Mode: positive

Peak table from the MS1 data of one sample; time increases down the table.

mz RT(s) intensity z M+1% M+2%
195.914 21 5.1e0 - - -
114.977 22 7.5e0 - - -
186.963 22 2.9e1 - - -
115.968 22 8.6e0 - - -
263.868 22 6.0e0 - - -
116.956 23 4.1e0 - - -
161.973 23 3.0e0 - - -
186.956 24 3.4e1 - - -
159.973 24 8.1e0 - - -
143.961 25 3.1e1 - - -
112.960 25 1.3e1 - - -
111.034 26 6.1e0 - - -
236.937 26 6.1e0 - - -
146.942 26 5.1e0 - - -
102.014 27 7.5e0 - - -
102.106 27 3.0e0 - - -
182.996 28 5.0e0 - - -
142.968 28 1.8e1 - - -
139.969 30 1.9e1 - - -
101.961 30 6.1e0 - - -
149.955 31 9.1e0 - - -
117.936 32 1.5e1 - - -
100.949 32 3.0e0 - - -
157.036 32 2.0e0 - - -
186.959 32 2.5e1 - - -
114.976 33 9.1e0 - - -
111.975 33 5.1e0 - - -
263.860 33 4.1e0 - - -
195.915 34 6.1e0 - - -
303.886 35 1.0e1 - - -
107.950 35 9.1e0 - - -
111.024 35 5.1e0 - - -
139.968 36 1.6e1 - - -
213.916 36 4.1e0 - - -
118.948 37 1.0e1 - - -
129.950 37 4.1e0 - - -
145.958 38 1.6e1 - - -
154.966 38 6.1e0 - - -
103.960 38 3.0e0 - - -
142.972 38 1.2e1 - - -
